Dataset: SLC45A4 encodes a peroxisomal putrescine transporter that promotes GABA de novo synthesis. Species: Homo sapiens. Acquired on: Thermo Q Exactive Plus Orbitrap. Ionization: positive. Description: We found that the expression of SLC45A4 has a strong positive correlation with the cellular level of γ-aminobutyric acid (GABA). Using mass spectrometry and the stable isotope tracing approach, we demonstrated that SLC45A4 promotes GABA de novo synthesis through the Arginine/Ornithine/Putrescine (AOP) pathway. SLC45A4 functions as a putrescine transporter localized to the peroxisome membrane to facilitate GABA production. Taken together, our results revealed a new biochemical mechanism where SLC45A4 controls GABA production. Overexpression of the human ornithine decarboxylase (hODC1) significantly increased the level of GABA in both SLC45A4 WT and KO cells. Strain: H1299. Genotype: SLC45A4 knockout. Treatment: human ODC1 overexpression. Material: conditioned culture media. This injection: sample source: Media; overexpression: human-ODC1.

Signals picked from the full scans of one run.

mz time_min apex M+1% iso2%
546.886 6.30 1.6e5 - -
356.914 6.30 1.4e5 - -
262.135 6.30 1.0e5 - -
269.209 6.30 9.7e4 - -
304.008 6.30 9.4e4 - -
345.988 6.30 8.8e4 - -
223.009 6.30 7.9e4 - -
620.885 6.30 7.6e4 - -
333.188 6.30 7.0e4 - -
481.262 6.30 6.3e4 - -
241.116 6.30 1.8e5 - -
84.064 6.30 1.3e5 - -
197.090 6.30 1.1e5 - -
333.955 6.30 1.1e5 - -
243.121 6.30 1.0e5 - -
208.939 6.30 7.0e4 - -
157.084 6.31 8.1e4 - -
274.936 6.32 2.0e5 - -
252.929 6.32 1.9e5 - -
212.936 6.32 1.6e5 - -
215.978 6.32 1.6e5 - -
262.113 6.32 1.4e5 - -
313.235 6.32 1.1e5 - -
217.973 6.32 7.5e4 - -
617.887 6.32 6.7e4 - -
424.865 6.32 5.9e4 - -
421.241 6.32 5.7e4 - -
139.062 6.32 5.2e4 - -
302.974 6.32 2.0e5 - -
422.885 6.32 1.3e5 - -
198.951 6.32 1.2e5 - -
630.868 6.32 1.1e5 - -
464.883 6.32 1.1e5 - -
548.865 6.32 1.1e5 - -
289.162 6.32 9.9e4 - -
654.829 6.32 5.6e4 - -
184.889 6.33 2.7e5 - -
104.108 6.33 1.6e5 - -
380.875 6.33 5.9e4 - -
213.110 6.33 5.2e4 - -
215.089 6.33 3.1e5 - -
402.883 6.33 1.7e5 - -
144.928 6.33 1.7e5 - -
340.882 6.33 1.6e5 - -
526.884 6.33 1.4e5 - -
98.072 6.33 9.4e4 - -
632.848 6.33 8.1e4 - -
608.886 6.33 6.9e4 - -
153.206 6.33 6.4e4 - -
207.237 6.33 6.1e4 - -
253.924 6.33 6.1e4 - -
241.973 6.34 2.7e5 - -
358.919 6.34 1.7e5 - -
486.865 6.34 1.0e5 - -
570.847 6.34 7.7e4 - -
440.922 6.34 4.7e4 - -
155.964 6.34 1.9e5 - -
323.929 6.34 7.6e4 - -
716.829 6.35 5.1e4 - -
150.179 6.36 1.5e5 - -
333.152 6.36 1.2e5 - -
239.947 6.36 8.8e4 - -
160.181 6.36 7.7e4 - -
299.968 6.36 4.7e4 - -
289.126 6.37 1.4e5 - -
206.028 6.37 1.5e5 - -
129.139 6.38 2.1e5 - -
112.113 6.38 1.3e5 - -
181.170 6.38 1.3e5 - -
209.261 6.38 1.8e5 - -
279.939 6.38 4.5e4 - -
363.163 6.39 6.3e4 - -
345.911 6.39 6.1e4 - -
147.169 6.40 1.6e5 - -
319.137 6.40 1.2e5 - -
134.118 6.40 5.5e4 - -
286.943 6.42 6.9e4 - -
275.110 6.43 1.6e5 - -
224.882 6.43 1.1e5 - -
151.197 6.44 1.6e5 - -
104.959 6.44 5.7e4 - -
576.911 6.47 5.8e4 - -
579.909 6.47 4.7e4 - -
155.082 6.48 5.7e4 - -
574.912 6.51 1.1e5 - -
533.884 6.51 5.7e4 - -
591.938 6.52 2.3e5 33 -
550.912 6.52 8.3e4 - -
567.941 6.52 4.5e4 - -
216.028 6.53 6.2e4 - -
203.996 6.56 4.6e4 - -
100.051 6.58 7.4e4 - -
114.055 6.59 4.7e4 - -
420.280 6.59 5.2e4 - -
419.276 6.62 2.2e5 - -
401.207 6.62 1.2e5 - -
247.885 6.62 5.4e4 - -
335.182 6.62 4.9e4 - -
135.048 6.65 9.2e4 - -
144.102 6.65 1.0e5 - -
111.017 6.65 5.8e4 - -
121.072 6.68 5.5e4 - -
119.086 6.69 4.6e4 - -
610.932 6.69 8.4e4 - -
437.291 6.69 5.1e4 - -
611.943 6.69 4.7e4 - -
242.053 6.71 6.9e4 - -
574.912 6.73 1.6e5 34 -
550.912 6.73 1.2e5 - -
533.884 6.73 7.8e4 - -
589.942 6.73 5.3e4 - -
101.071 6.76 1.7e5 - -
111.067 6.76 7.4e4 - -
194.147 6.76 5.1e4 - -
155.082 6.76 4.5e4 - -
185.022 6.78 7.8e4 - -
201.997 6.78 7.2e4 - -
127.123 6.79 6.8e4 - -
157.170 6.81 9.2e4 - -
430.266 6.81 4.5e4 - -
167.049 6.82 1.1e5 - -
317.209 6.82 5.2e4 - -
146.093 6.82 8.1e4 - -
145.097 6.82 5.6e4 - -
205.033 6.82 5.1e4 - -
163.907 6.83 4.6e4 - -
260.044 6.83 4.7e4 - -
200.034 6.84 6.5e4 - -
533.884 6.85 5.5e4 - -
225.072 6.85 1.3e5 - -
592.940 6.85 6.9e4 - -
209.139 6.85 4.6e4 - -
85.040 6.86 4.6e4 - -
197.122 6.87 5.1e4 - -
208.134 6.87 4.4e4 - -
206.078 6.87 1.1e5 - -
231.084 6.88 2.2e5 - -
194.103 6.89 2.6e5 - -
176.092 6.89 7.2e4 - -
166.055 6.89 4.7e4 - -
256.024 6.89 5.3e4 - -
129.077 6.90 2.0e5 - -
184.046 6.90 9.5e4 - -
125.082 6.90 4.7e4 - -
159.970 6.90 9.7e4 - -
399.178 6.90 7.5e4 - -
178.994 6.90 5.1e4 - -
126.067 6.90 4.6e4 - -
106.087 6.91 2.7e5 - -
157.975 6.91 2.4e5 - -
240.028 6.91 1.7e5 - -
595.935 6.91 1.2e5 - -
406.280 6.91 1.1e5 - -
380.255 6.91 6.0e4 - -
680.480 6.91 4.5e4 - -
174.113 6.91 4.5e4 - -
214.988 6.91 3.1e5 - -
139.988 6.91 3.0e5 - -
535.883 6.91 2.6e5 - -
597.914 6.91 2.3e5 23 -
591.938 6.91 2.1e5 - -
573.911 6.91 2.1e5 - -
576.911 6.91 1.7e5 - -
574.912 6.91 1.4e5 31 -
619.883 6.91 1.4e5 - -
550.914 6.91 1.3e5 - -
256.014 6.91 1.3e5 - -
512.896 6.91 1.2e5 - -
567.941 6.91 1.1e5 - -
586.964 6.91 8.6e4 - -
556.885 6.91 8.5e4 - -
495.869 6.91 8.3e4 - -
262.113 6.91 6.9e4 - -
612.944 6.91 6.6e4 - -
533.884 6.91 6.3e4 - -
218.034 6.91 6.2e4 - -
242.023 6.91 6.1e4 - -
478.859 6.91 6.1e4 - -
183.062 6.91 5.2e4 - -
196.155 6.91 5.0e4 - -
288.290 6.92 2.2e5 - -
204.994 6.92 9.7e4 - -
164.030 6.92 9.1e4 - -
415.278 6.92 5.5e4 - -
139.018 6.92 5.3e4 - -
266.174 6.92 4.6e4 - -
176.997 6.92 3.2e5 - -
155.082 6.92 4.5e4 - -
100.087 6.93 1.2e5 - -
245.113 6.93 7.9e4 - -
183.010 6.93 5.3e4 - -
158.013 6.93 5.2e4 - -
177.112 6.93 4.8e4 - -
75.101 6.93 4.7e4 - -
279.920 6.93 4.5e4 - -
141.984 6.94 1.2e5 - -
182.103 6.94 1.0e5 - -
166.052 6.94 9.0e4 - -
87.067 6.94 5.6e4 - -
223.059 6.94 4.5e4 - -
165.076 6.94 5.0e4 - -
187.058 6.96 2.8e5 - -
385.210 6.96 5.7e4 - -
170.137 6.96 6.8e4 - -
244.264 6.96 5.7e4 - -
89.055 6.96 4.8e4 - -
168.077 6.97 4.8e4 - -
315.123 6.98 1.3e5 - -
182.139 6.98 4.8e4 - -
117.030 6.98 4.6e4 - -
149.060 6.99 1.9e5 - -
74.061 6.99 1.2e5 - -
141.066 6.99 7.2e4 - -
210.019 6.99 5.6e4 - -
139.050 6.99 2.2e5 - -
125.071 6.99 1.8e5 - -
227.992 6.99 1.5e5 - -
229.987 6.99 5.4e4 - -
198.074 6.99 4.5e4 - -
115.062 7.01 1.0e5 - -
160.097 7.01 5.4e4 - -
155.965 7.01 4.6e4 - -
342.213 7.01 4.6e4 - -
393.298 7.01 1.0e5 - -
250.995 7.01 6.5e4 - -
168.063 7.01 4.9e4 - -
227.089 7.01 4.6e4 - -
128.071 7.01 4.5e4 - -
130.061 7.02 1.2e5 - -
101.060 7.04 4.7e4 - -
139.087 7.04 4.5e4 - -
202.144 7.05 4.8e4 - -
197.090 7.06 8.3e4 - -
284.186 7.06 5.8e4 - -
210.930 7.07 4.7e4 - -
113.035 7.07 5.6e4 - -
591.938 7.08 1.5e5 - -
200.968 7.08 6.6e4 - -
610.933 7.08 6.1e4 - -
550.912 7.08 5.3e4 - -
230.917 7.10 6.5e4 - -
208.935 7.11 1.0e5 - -
186.953 7.13 6.7e4 - -
207.018 7.13 9.1e4 - -
194.998 7.13 8.8e4 - -
76.040 7.13 8.7e4 - -
178.023 7.14 5.5e4 - -
347.095 7.14 1.8e5 - -
158.068 7.15 4.8e4 - -
369.077 7.16 7.0e4 - -
234.170 7.16 1.3e5 - -
214.984 7.19 8.9e4 - -
180.049 7.19 5.4e4 - -
233.005 7.19 5.1e4 - -
216.980 7.19 4.9e4 - -
284.134 7.20 4.7e4 - -
269.016 7.20 1.4e5 - -
415.278 7.20 4.8e4 - -
249.050 7.23 1.4e5 - -
232.023 7.24 5.9e4 - -
365.106 7.28 2.9e5 16 -
360.151 7.28 1.4e5 - -
402.117 7.28 4.6e4 - -
540.331 7.28 4.8e4 - -
254.005 7.31 1.7e5 - -
226.034 7.31 5.7e4 - -
264.145 7.31 5.3e4 - -
242.079 7.31 2.1e5 - -
287.100 7.33 4.9e4 - -
247.034 7.34 8.0e4 - -
264.061 7.35 8.5e4 - -
628.383 7.39 4.8e4 - -
163.983 7.42 5.3e4 - -
680.444 7.44 4.5e4 - -
235.154 7.44 4.8e4 - -
395.239 7.44 4.7e4 - -
460.276 7.45 4.7e4 - -
496.304 7.46 4.5e4 - -
459.304 7.47 5.6e4 - -
188.035 7.47 1.2e5 - -
203.223 7.47 9.3e4 - -
246.976 7.47 5.0e4 - -
273.043 7.48 5.5e4 - -
194.154 7.48 5.9e4 - -
333.022 7.48 4.9e4 - -
241.148 7.48 4.5e4 - -
393.103 7.49 6.5e4 - -
130.004 7.49 8.1e4 - -
438.036 7.49 4.8e4 - -
119.086 7.49 4.5e4 - -
337.109 7.50 2.4e5 - -
371.047 7.50 1.2e5 - -
459.017 7.50 1.2e5 - -
172.080 7.50 9.7e4 - -
349.065 7.50 8.0e4 - -
378.092 7.50 7.0e4 - -
628.383 7.50 6.5e4 - -
140.057 7.50 6.4e4 - -
284.999 7.50 5.8e4 - -
650.396 7.50 5.7e4 - -
564.360 7.50 5.4e4 - -
350.327 7.50 5.3e4 - -
244.023 7.50 5.2e4 - -
203.092 7.50 4.9e4 - -
213.022 7.50 4.9e4 - -
482.405 7.50 4.5e4 - -
252.096 7.50 7.6e4 - -
187.031 7.50 4.8e4 - -
342.213 7.50 4.5e4 - -
205.130 7.51 2.3e5 - -
527.143 7.51 4.7e4 - -
290.966 7.51 2.9e5 - -
437.035 7.51 2.1e5 - -
263.017 7.51 8.4e4 - -
129.066 7.51 6.8e4 - -
505.161 7.51 5.5e4 - -
227.089 7.51 5.3e4 - -
235.154 7.51 4.7e4 - -
149.083 7.52 9.6e4 - -
680.444 7.52 4.5e4 - -
293.146 7.52 9.8e4 - -
359.092 7.53 2.2e5 - -
399.178 7.53 8.6e4 - -
379.032 7.53 6.9e4 - -
158.118 7.53 5.1e4 - -
302.196 7.53 4.5e4 - -
195.149 7.53 4.5e4 - -
152.032 7.54 2.5e5 - -
132.054 7.54 1.8e5 - -
315.128 7.54 1.5e5 - -
146.118 7.54 1.3e5 - -
354.114 7.54 1.2e5 - -
252.171 7.54 8.9e4 - -
331.093 7.54 6.9e4 - -
153.077 7.54 4.7e4 - -
139.050 7.54 1.4e5 - -
274.274 7.54 8.3e4 - -
207.159 7.54 5.7e4 - -
170.056 7.55 6.8e4 - -
220.118 7.55 5.2e4 - -
130.003 7.55 9.0e4 - -
591.938 7.55 7.0e4 - -
185.129 7.55 5.1e4 - -
150.084 7.55 4.5e4 - -
96.056 7.56 5.3e4 - -
131.047 7.56 9.9e4 - -
253.045 7.56 9.4e4 - -
207.014 7.56 8.4e4 - -
153.103 7.56 5.7e4 - -
101.060 7.56 4.8e4 - -
268.984 7.57 5.9e4 - -
209.173 7.57 4.7e4 - -
213.160 7.57 4.7e4 - -
147.133 7.57 2.4e5 - -
130.097 7.57 1.0e5 - -
102.075 7.57 8.2e4 - -
373.043 7.57 5.3e4 - -
401.207 7.58 1.7e5 26 -
420.280 7.58 1.1e5 - -
138.066 7.58 5.1e4 - -
558.942 7.58 4.7e4 - -
179.118 7.58 4.7e4 - -
540.330 7.58 6.7e4 - -
438.380 7.58 5.4e4 - -
241.148 7.58 5.4e4 - -
181.134 7.58 4.7e4 - -
457.304 7.58 4.5e4 - -
141.102 7.58 4.5e4 - -
415.278 7.59 6.3e4 - -
157.050 7.59 6.0e4 - -
116.082 7.59 5.3e4 - -
203.092 7.59 4.5e4 - -
159.113 7.60 4.9e4 - -
330.958 7.61 7.6e4 - -
141.066 7.62 5.4e4 - -
111.017 7.62 5.2e4 - -
82.053 7.63 4.7e4 - -
147.134 7.63 1.6e5 - -
394.353 7.64 4.9e4 - -
342.239 7.64 4.9e4 - -
174.149 7.67 4.5e4 - -
222.149 7.69 4.9e4 - -
310.222 7.70 6.4e4 - -
225.149 7.71 5.5e4 - -
335.182 7.72 7.9e4 - -
591.938 7.74 8.7e4 - -
574.912 7.74 7.1e4 - -
116.035 7.80 1.0e5 - -
168.077 7.80 5.0e4 - -
385.091 7.80 8.8e4 - -
163.983 7.81 5.1e4 - -
155.043 7.83 3.0e5 - -
287.100 7.85 4.9e4 - -
202.144 7.85 4.5e4 - -
230.140 7.87 4.8e4 - -
227.068 7.88 1.4e5 - -
276.950 7.88 8.1e4 - -
87.056 7.89 2.6e5 - -
296.101 7.89 5.6e4 - -
393.265 7.93 4.8e4 - -
